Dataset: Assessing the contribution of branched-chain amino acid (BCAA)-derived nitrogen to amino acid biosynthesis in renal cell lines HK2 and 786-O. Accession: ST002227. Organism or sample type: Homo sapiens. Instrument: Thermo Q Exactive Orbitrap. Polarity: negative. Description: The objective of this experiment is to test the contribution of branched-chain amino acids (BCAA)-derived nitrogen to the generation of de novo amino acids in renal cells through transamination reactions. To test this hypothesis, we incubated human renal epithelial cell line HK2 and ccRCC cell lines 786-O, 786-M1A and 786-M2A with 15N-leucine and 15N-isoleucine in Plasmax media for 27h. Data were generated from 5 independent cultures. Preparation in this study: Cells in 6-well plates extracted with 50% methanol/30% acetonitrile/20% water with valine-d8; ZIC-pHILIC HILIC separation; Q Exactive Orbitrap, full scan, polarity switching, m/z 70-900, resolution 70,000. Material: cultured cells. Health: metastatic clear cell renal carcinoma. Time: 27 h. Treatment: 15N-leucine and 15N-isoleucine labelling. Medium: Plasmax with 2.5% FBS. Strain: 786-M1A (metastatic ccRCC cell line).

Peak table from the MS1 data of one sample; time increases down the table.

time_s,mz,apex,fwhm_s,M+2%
430,139.984,9.7e4,5,-
430,268.062,9.1e4,5,-
430,270.055,8.3e4,5,-
430,240.022,7.9e4,6,-
430,399.129,7.9e4,5,-
430,346.006,7.7e4,9,-
430,377.147,7.7e4,5,-
430,284.267,7.6e4,108,-
430,360.010,7.1e4,6,-
430,226.108,7.0e4,9,-
432,244.058,7.0e5,9,-
432,212.928,6.3e5,9,-
432,273.100,5.6e5,10,30
432,268.901,4.1e5,29,-
432,238.127,3.3e5,18,-
432,575.110,2.5e5,8,-
432,270.898,2.0e5,34,-
432,179.055,1.9e5,42,-
432,576.109,1.6e5,8,-
432,328.168,1.3e5,13,-
432,76.970,1.3e5,19,-
432,227.128,8.2e4,22,-
432,146.045,7.6e4,14,-
432,187.097,6.2e4,24,-
433,293.175,5.1e5,24,-
433,162.040,3.7e5,9,-
433,115.040,2.8e5,299,-
433,114.936,1.1e5,13,-
433,269.900,8.7e4,29,-
433,132.030,7.9e4,5,-
433,533.051,6.8e4,8,-
433,119.035,6.7e4,44,-
433,473.096,5.8e4,10,-
433,93.019,5.7e4,20,-
434,130.957,7.2e5,10,-
434,121.029,6.6e5,28,-
434,129.092,5.4e5,26,-
434,329.152,2.9e5,11,-
434,215.092,1.2e5,8,-
434,160.097,1.2e5,17,-
434,242.103,1.1e5,11,-
434,331.149,9.7e4,11,-
434,161.045,8.1e4,18,-
434,191.019,7.7e4,11,-
434,163.024,7.0e4,8,-
434,132.862,5.9e4,9,-
434,202.071,5.4e4,10,-
434,287.185,5.3e4,9,-
436,138.860,3.7e5,10,-
436,96.977,1.8e5,9,-
436,287.098,1.4e5,13,-
436,256.236,1.1e5,98,-
436,417.178,1.0e5,11,-
436,213.185,7.2e4,136,-
436,147.029,6.6e4,18,-
436,131.956,6.4e4,6,-
436,531.054,6.0e4,10,-
436,309.033,6.0e4,12,-
436,223.108,5.2e4,13,-
436,259.075,4.9e4,12,-
437,137.891,1.5e5,20,-
437,82.954,1.3e5,13,-
437,189.076,8.8e4,13,-
437,76.959,8.0e4,10,-
437,155.865,4.9e4,12,-
437,213.879,4.8e4,13,-
437,201.076,4.8e4,25,-
438,101.024,7.8e5,11,-
438,129.092,5.9e5,10,-
438,94.925,5.4e5,14,-
438,170.833,5.4e5,33,-
438,103.999,4.9e5,17,-
438,154.036,2.5e5,73,-
438,174.839,9.5e4,9,-
438,153.868,8.3e4,12,-
438,155.071,6.7e4,124,-
438,180.062,4.9e4,14,-
439,172.829,2.7e5,35,-
439,172.842,7.8e4,10,-
439,115.053,7.8e4,28,-
439,143.034,6.3e4,15,-
439,127.040,6.0e4,106,-
441,168.836,3.7e5,32,-
441,154.087,1.9e5,311,-
441,76.970,1.8e5,10,-
441,174.828,1.2e5,33,-
441,93.019,7.0e4,5,-
441,185.118,6.3e4,33,-
441,176.825,5.3e4,26,-
441,83.014,5.0e4,18,-
442,173.828,6.5e5,28,-
442,123.902,6.4e5,9,-
442,84.009,3.4e5,131,-
442,125.900,2.3e5,9,-
442,96.977,2.2e5,10,-
442,118.951,1.1e5,34,-
442,455.079,8.7e4,16,-
443,85.029,2.6e5,27,-
443,135.970,1.7e5,141,-
443,202.048,9.7e4,13,-
443,206.103,7.5e4,14,-
443,158.982,7.0e4,15,-
445,114.056,6.0e5,9,-
445,175.825,7.4e4,28,-
445,94.030,6.4e4,31,-
445,141.016,5.5e4,15,-
445,198.892,4.8e4,17,-
446,95.980,3.1e5,28,-
446,227.201,1.0e5,202,-
446,226.976,4.8e4,21,-
447,348.875,5.6e4,22,-
448,138.019,6.0e5,34,-
448,346.878,1.2e5,28,-
448,219.164,8.8e4,29,-
450,335.049,5.3e5,15,-
450,219.186,9.0e4,28,-
450,211.786,4.9e4,27,-
451,76.970,2.0e5,9,-
451,168.018,1.7e5,20,-
451,224.979,1.6e5,18,-
451,189.002,1.3e5,18,-
451,139.026,9.0e4,18,-
451,200.889,5.0e4,15,-
452,182.031,8.4e5,19,-
452,116.928,2.8e5,17,-
452,166.013,2.3e5,23,-
452,213.783,1.0e5,23,-
454,165.005,2.1e5,25,-
454,215.781,7.4e4,22,-
454,167.028,7.2e4,18,-
454,336.053,6.4e4,15,-
455,183.015,1.4e5,80,-
455,94.993,6.4e4,18,-
456,121.029,7.7e5,59,-
456,165.040,5.4e5,178,-
456,132.923,4.8e4,19,-
457,76.970,2.0e5,10,-
457,246.897,8.9e4,29,-
457,228.995,4.9e4,18,-
459,146.024,2.4e5,76,-
460,197.807,5.2e5,5,-
460,195.810,4.3e5,5,-
460,199.804,2.7e5,5,-
460,273.100,2.6e5,5,-
460,285.044,1.9e5,5,-
460,112.017,1.5e5,5,-
460,131.084,1.2e5,35,-
460,119.947,1.1e5,59,-
460,329.151,8.7e4,5,-
460,130.087,7.6e4,101,-
460,301.071,7.0e4,115,-
460,256.059,6.9e4,9,-
460,202.071,5.8e4,14,-
460,244.118,5.3e4,9,-
460,226.108,5.1e4,9,-
463,352.861,5.8e4,32,-
464,180.926,1.0e5,37,-
464,286.890,7.3e4,39,-
465,116.928,3.9e5,13,-
465,259.058,1.3e5,24,-
465,203.053,1.1e5,24,-
465,94.993,6.3e4,14,-
466,76.970,2.2e5,5,-
468,260.997,2.2e5,27,-
468,160.014,5.3e4,20,-
469,244.067,1.8e5,30,-
469,135.081,1.3e5,110,-
470,262.995,1.9e5,32,-
470,244.170,6.4e4,66,-
473,98.967,5.6e5,11,-
473,111.020,2.8e5,19,-
473,145.123,1.8e5,38,-
473,183.082,1.7e5,5,-
474,103.999,4.1e5,18,-
474,76.970,2.2e5,8,-
474,78.919,1.1e5,36,-
474,153.071,8.6e4,150,-
475,164.038,1.0e5,20,-
476,253.092,1.1e5,23,-
476,289.069,7.1e4,20,-
478,219.143,4.9e4,22,-
479,223.797,3.2e5,60,-
479,221.800,2.4e5,70,-
480,129.092,6.3e5,15,-
480,116.928,5.5e5,15,-
480,127.897,2.9e5,53,-
480,169.065,9.2e4,103,-
480,227.793,5.4e4,55,-
482,146.965,3.4e5,15,-
483,76.970,2.2e5,10,-
483,142.050,5.1e4,22,-
484,154.947,6.0e5,20,-
484,173.092,1.3e5,23,-
484,267.024,1.2e5,20,-
485,138.019,5.7e5,11,-
485,116.928,5.2e5,5,-
488,76.970,2.3e5,10,-
490,225.795,1.9e5,82,-
490,222.914,7.3e4,64,-
490,391.907,5.4e4,30,-
